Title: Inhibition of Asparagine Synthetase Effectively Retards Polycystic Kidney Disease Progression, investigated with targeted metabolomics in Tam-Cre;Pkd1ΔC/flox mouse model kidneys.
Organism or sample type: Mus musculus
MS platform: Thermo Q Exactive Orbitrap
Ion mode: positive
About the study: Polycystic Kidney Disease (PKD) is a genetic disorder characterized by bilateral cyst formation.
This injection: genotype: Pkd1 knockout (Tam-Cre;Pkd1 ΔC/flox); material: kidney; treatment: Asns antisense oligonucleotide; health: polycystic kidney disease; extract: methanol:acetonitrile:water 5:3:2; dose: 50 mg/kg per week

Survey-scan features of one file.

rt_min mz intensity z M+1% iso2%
3.04 159.067 8.1e4 - - -
3.04 612.426 9.1e4 3 109 -
3.04 376.319 6.6e4 - - -
3.05 226.180 1.2e5 - - -
3.05 614.413 8.6e4 - - -
3.05 354.337 7.8e4 - - -
3.06 597.751 1.0e5 3 93 -
3.06 356.262 2.5e5 1 24 -
3.06 770.561 1.3e5 - - -
3.06 585.062 1.0e5 - - -
3.06 652.101 7.8e4 - - -
3.06 599.738 6.6e4 3 72 -
3.06 635.774 6.6e4 - - -
3.07 583.076 1.0e5 3 113 -
3.07 429.373 9.1e4 - - -
3.07 584.728 8.2e4 - - -
3.07 480.309 7.9e4 - - -
3.08 126.103 8.0e5 - - -
3.08 369.297 3.4e5 - - -
3.08 100.063 2.1e5 - - -
3.08 110.522 1.9e5 - - -
3.08 115.087 1.1e5 - - -
3.08 570.052 8.1e4 3 63 -
3.08 388.394 7.9e4 - - -
3.08 347.316 1.1e5 - - -
3.08 568.400 1.0e5 3 120 -
3.09 788.558 7.1e4 1 62 -
3.09 754.537 8.6e4 - - -
3.09 555.377 7.5e4 3 96 -
3.10 780.552 8.3e5 - - -
3.10 553.725 7.6e4 3 81 -
3.10 814.573 1.8e5 - - -
3.10 802.537 7.9e4 - - -
3.10 591.748 7.9e4 - - -
3.10 768.586 6.8e4 - - -
3.11 228.196 1.4e5 - - -
3.11 244.191 9.0e4 - - -
3.11 539.050 7.9e4 3 80 -
3.11 593.400 7.1e4 3 102 -
3.11 577.072 8.9e4 3 93 -
3.11 540.701 6.6e4 3 93 -
3.12 175.098 2.0e5 - - -
3.12 524.373 6.7e4 3 85 -
3.12 140.082 1.6e6 - - -
3.12 147.067 6.8e4 - - -
3.13 127.087 8.7e4 - - -
3.13 562.397 8.4e4 - - -
3.14 110.020 1.6e6 - - -
3.14 564.049 1.0e5 - - -
3.14 511.351 7.4e4 3 71 -
3.14 724.528 6.3e5 1 46 -
3.14 792.555 2.5e5 - - -
3.14 522.436 1.9e5 1 29 -
3.14 755.531 1.3e5 2 97 -
3.14 735.996 1.1e5 2 64 -
3.14 791.578 8.4e4 - - -
3.14 744.555 8.0e4 - - -
3.14 562.731 7.8e4 3 59 -
3.15 125.107 1.9e5 - - -
3.15 733.519 1.7e5 2 85 -
3.15 547.721 7.6e4 3 71 -
3.15 549.373 7.4e4 - - -
3.16 713.983 7.4e4 2 95 -
3.16 568.340 7.0e4 - - -
3.16 538.520 6.6e4 - - -
3.17 711.505 1.6e5 2 66 -
3.18 689.492 1.7e5 2 64 -
3.18 769.040 7.9e4 - - -
3.19 691.970 8.8e4 2 95 -
3.19 746.528 1.1e5 2 79 -
3.20 667.479 1.7e5 2 78 -
3.20 669.957 7.6e4 2 84 -
3.21 647.944 8.5e4 2 67 -
3.21 163.098 9.5e5 - - -
3.22 645.466 1.3e5 2 78 -
3.22 702.500 1.1e5 2 71 -
3.23 87.092 1.6e6 - - -
3.23 110.071 1.4e6 - - -
3.23 128.118 1.3e6 - - -
3.23 97.076 1.2e6 1 5 -
3.23 101.071 9.9e5 - - -
3.23 126.103 8.8e5 - - -
3.23 111.092 8.4e5 - - -
3.23 153.113 6.0e5 - - -
3.23 95.061 5.9e5 1 6 -
3.23 112.087 5.6e5 - - -
3.23 99.092 3.6e5 - - -
3.23 86.080 3.2e5 - - -
3.23 131.082 3.0e5 - - -
3.23 70.065 2.9e5 - - -
3.23 129.066 2.8e5 - - -
3.23 142.098 1.5e5 - - -
3.23 170.092 1.1e5 - - -
3.24 623.453 2.0e5 2 52 -
3.24 148.087 1.7e5 - - -
3.24 625.931 1.3e5 2 52 -
3.24 680.487 1.2e5 1 21 -
3.24 123.079 1.3e6 1 6 5
3.24 96.068 3.7e5 - - -
3.24 108.068 1.8e5 - - -
3.24 72.044 1.3e5 - - -
3.24 112.063 8.3e4 - - -
3.24 111.020 5.3e5 - - -
3.24 111.522 8.4e4 - - -
3.25 601.440 1.5e5 2 66 -
3.25 628.195 1.5e5 1 55 31
3.25 658.975 7.3e4 - - -
3.26 603.917 7.7e4 2 62 -
3.27 579.426 1.4e5 2 80 -
3.27 658.474 7.9e4 1 49 -
3.27 610.184 4.5e5 1 49 33
3.27 581.904 8.8e4 2 70 -
3.28 87.092 1.2e6 - - -
3.28 636.460 8.4e4 2 77 -
3.29 344.262 2.2e5 1 21 -
3.29 559.891 7.9e4 2 87 -
3.29 163.098 9.3e5 - - -
3.29 126.103 8.5e5 - - -
3.29 136.087 3.7e5 1 6 -
3.29 121.064 1.8e5 - - -
3.29 150.103 1.6e5 - - -
3.29 135.079 1.6e5 - - -
3.29 120.056 1.5e5 - - -
3.29 138.066 1.5e5 - - -
3.29 557.413 1.4e5 2 65 -
3.29 134.071 1.1e5 - - -
3.29 108.056 9.3e4 - - -
3.29 147.067 7.5e4 - - -
3.29 327.093 7.4e4 - - -
3.30 87.092 1.3e6 - - -
3.30 97.076 1.1e6 - - -
3.30 202.078 8.5e5 - - -
3.30 110.522 1.3e5 - - -
3.31 427.339 1.6e5 1 28 -
3.31 535.400 1.4e5 2 66 -
3.31 537.878 7.7e4 2 61 -
3.32 422.384 1.1e5 - - -
3.32 592.434 6.8e4 - - -
3.33 513.387 1.2e5 2 56 -
3.33 126.103 7.2e5 - - -
3.34 160.074 2.2e5 - - -
3.34 177.077 9.7e4 - - -
3.35 104.107 1.0e5 - - -
3.35 491.374 8.5e4 2 87 -
3.35 493.852 8.4e4 2 53 -
3.35 74.096 1.4e6 - - -
3.35 102.128 4.8e5 - - -
3.35 146.980 3.9e5 - - -
3.36 110.020 1.4e6 - - -
3.36 111.020 5.0e5 - - -
3.36 110.522 1.4e5 - - -
3.38 726.534 7.1e4 - - -
3.39 87.092 1.5e6 - - -
3.39 128.118 1.2e6 - - -
3.39 126.103 9.8e5 - - -
3.39 454.293 1.1e5 - - -
3.39 135.067 8.2e4 - - -
3.42 557.095 9.7e4 1 42 36
3.42 123.079 1.1e6 - - -
3.42 163.098 7.4e5 - - -
3.42 95.061 5.6e5 - - -
3.42 539.162 2.5e5 - - -
3.42 100.040 2.2e5 - - -
3.42 96.056 1.8e5 - - -
3.42 68.049 1.2e5 - - -
3.42 149.095 1.2e5 - - -
3.42 178.134 7.2e4 - - -
3.44 540.159 7.5e4 - - -
3.45 541.121 1.5e5 - - -
3.46 793.529 7.6e4 - - -
3.46 519.139 8.9e4 1 40 -
3.47 74.096 1.3e6 - - -
3.47 538.162 7.6e5 - - -
3.47 110.522 1.1e5 - - -
3.47 284.295 1.0e5 - - -
3.47 104.107 9.3e4 - - -
3.47 100.063 2.3e5 - - -
3.47 709.515 8.7e4 - - -
3.48 138.066 1.7e5 - - -
3.49 161.082 3.8e5 - - -
3.49 175.098 1.9e5 - - -
3.49 310.310 1.3e5 1 23 -
3.51 87.092 1.5e6 1 3 -
3.51 128.118 1.2e6 - - -
3.51 97.076 1.2e6 - - -
3.51 153.113 5.7e5 - - -
3.52 680.480 2.2e5 1 36 9
3.52 708.512 1.6e5 - - -
3.52 663.454 1.6e5 1 48 -
3.52 485.381 8.9e4 - - -
3.52 429.373 7.5e4 - - -
3.53 110.522 7.7e4 - - -
3.53 430.381 9.6e4 - - -
3.54 594.494 1.1e5 1 32 -
3.55 110.522 1.3e5 - - -
3.55 568.478 6.6e4 - - -
3.56 686.439 1.2e5 1 32 -
3.56 107.061 3.0e5 - - -
3.56 125.071 2.5e5 - - -
3.56 72.081 2.0e5 - - -
